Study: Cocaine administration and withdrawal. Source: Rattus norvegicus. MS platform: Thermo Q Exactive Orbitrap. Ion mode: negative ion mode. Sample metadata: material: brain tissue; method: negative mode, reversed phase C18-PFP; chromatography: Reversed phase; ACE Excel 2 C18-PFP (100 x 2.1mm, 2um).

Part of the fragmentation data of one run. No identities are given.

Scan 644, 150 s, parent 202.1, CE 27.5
113.9[63];130.1[270];140.0[44];158.0[999];159.1[83];184.1[37];202.0[24]

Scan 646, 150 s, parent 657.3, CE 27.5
546.4[999];547.0[365];607.3[21];612.1[23];613.0[27];638.6[53];639.3[22];647.0[43]

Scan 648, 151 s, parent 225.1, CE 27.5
80.9[208];83.0[999];125.1[79];143.1[260];178.0[33];180.2[50];181.0[33];192.1[281];193.0[37];194.1[40];206.0[28];207.0[620];208.2[46];209.1[27]

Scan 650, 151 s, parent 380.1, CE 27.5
363.1[999];364.1[26]

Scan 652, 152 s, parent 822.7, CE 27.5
426.2[42];446.3[41];748.1[21];773.9[42];778.3[34];782.4[52];783.0[94];791.8[999];792.5[190];795.6[125];796.4[28];798.4[37];799.2[51];800.4[142];801.0[117];801.6[48];804.7[896];805.5[201];813.6[532];814.5[33]

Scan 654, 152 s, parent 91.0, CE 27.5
59.0[55];71.0[71];89.0[38];91.0[999]

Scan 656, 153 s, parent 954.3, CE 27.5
452.4[22];663.9[29];711.4[23];718.5[47];831.2[38];840.0[33];841.0[22];842.6[23];843.4[25];844.3[38];879.1[33];880.1[22];887.9[132];888.7[28];890.3[27];896.4[89];897.3[78];900.7[22];908.1[23];910.2[21];919.3[29];921.7[27];922.5[62];924.5[39];927.3[80];928.3[49];934.0[38];934.7[37];936.4[999];937.3[599];938.0[111]

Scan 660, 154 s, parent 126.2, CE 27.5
125.1[213];126.1[999]

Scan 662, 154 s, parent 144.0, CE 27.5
125.1[5];144.0[999]

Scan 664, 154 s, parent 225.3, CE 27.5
81.0[172];83.0[999];84.0[48];125.0[95];126.1[33];143.1[256];180.8[30];182.1[42];191.9[85];207.1[708];208.2[110]

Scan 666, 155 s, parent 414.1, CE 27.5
190.1[140];192.2[22];251.1[38];293.1[44];294.1[38];311.1[24];334.1[31];341.1[477];341.9[28];352.4[25];353.1[236];355.2[25];370.3[35];378.0[21];379.1[20];396.1[210];397.1[999];398.2[36]

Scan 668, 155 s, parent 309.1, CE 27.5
265.0[999];266.1[26]

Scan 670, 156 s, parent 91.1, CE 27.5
59.1[63];70.9[76];88.9[28];90.9[999]

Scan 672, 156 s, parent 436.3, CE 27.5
341.1[70];342.1[20];360.0[70];377.0[57];418.2[24];419.1[999];420.1[204]

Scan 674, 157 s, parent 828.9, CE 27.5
341.2[30];353.1[53];397.2[59];414.2[999]

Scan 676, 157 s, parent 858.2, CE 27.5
426.3[22];726.0[37];748.1[177];749.1[38];757.1[116];806.0[22];814.3[42];818.2[85];827.2[999];828.0[152];831.7[23];834.1[22];835.0[35];836.2[177];836.9[69];839.9[310];840.6[385];849.1[290]

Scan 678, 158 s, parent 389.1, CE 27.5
195.1[34];230.2[20];231.1[33];233.2[31];245.1[70];248.1[68];263.1[343];264.2[53];289.1[147];290.2[20];292.1[25];307.2[999];308.1[153];309.1[48]

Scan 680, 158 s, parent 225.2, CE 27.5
81.0[149];83.0[999];84.0[75];125.0[70];143.1[262];181.1[22];192.0[22];207.1[581];208.1[119];209.1[35]

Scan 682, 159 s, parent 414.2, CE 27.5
190.1[172];192.1[28];293.2[32];294.1[53];323.1[24];334.1[37];341.1[477];342.2[46];353.2[305];354.1[30];355.2[35];370.3[36];379.1[27];396.3[224];397.2[999];398.2[73]

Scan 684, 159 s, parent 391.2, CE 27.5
195.0[28];196.1[27];231.1[30];232.2[22];245.1[34];246.2[78];248.1[25];249.2[71];263.1[131];264.1[345];265.1[41];271.0[299];275.0[24];278.0[22];289.2[67];290.1[159];291.1[32];293.1[29];303.2[33];307.0[332];308.1[999];309.2[191];310.2[77];374.8[27]

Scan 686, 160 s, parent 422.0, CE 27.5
334.1[91];378.0[345];405.0[999]

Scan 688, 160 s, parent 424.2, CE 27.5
379.0[75];405.4[20];406.1[195];407.1[999];408.1[43]

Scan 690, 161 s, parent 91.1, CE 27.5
59.0[59];71.0[82];89.1[34];91.0[999]

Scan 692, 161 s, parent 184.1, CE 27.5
57.2[32];69.0[118];88.9[412];93.2[30];96.0[25];97.0[154];98.0[30];101.1[98];109.0[136];121.0[50];122.2[23];123.0[50];124.9[43];126.2[39];135.1[61];139.0[999];139.9[228];141.0[123];151.6[77];153.2[110];155.0[150];156.9[44];165.0[979];166.0[184];167.1[213];184.0[70]

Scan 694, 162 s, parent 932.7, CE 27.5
680.4[67];711.0[23];719.2[21];740.9[57];741.5[86];778.5[22];857.8[46];871.2[30];879.4[27];884.6[21];887.5[124];888.6[62];892.7[57];901.6[999];902.8[352];905.0[21];906.4[72];910.1[61];911.3[238];914.0[92];914.9[449];915.9[157];923.8[151]

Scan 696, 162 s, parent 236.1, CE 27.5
87.9[999];89.0[28];103.0[27];147.0[791];148.0[46];164.1[347];165.0[24];174.1[23];192.1[264];193.1[37];218.1[27];220.2[43]

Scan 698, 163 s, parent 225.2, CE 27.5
81.0[191];83.0[999];84.0[53];125.1[106];126.1[22];138.2[24];143.1[215];163.0[22];180.0[30];181.0[68];192.1[53];196.6[23];207.0[522];208.2[52];225.3[21]

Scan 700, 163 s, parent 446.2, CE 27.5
334.2[73];364.1[153];366.1[999];367.2[165];401.1[22];402.1[35];429.0[135];430.0[30]

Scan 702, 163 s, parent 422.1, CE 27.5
287.1[31];334.1[38];378.0[228];405.0[999];406.1[43]

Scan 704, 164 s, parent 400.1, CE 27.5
190.0[82];192.0[368];207.1[154];383.1[999]
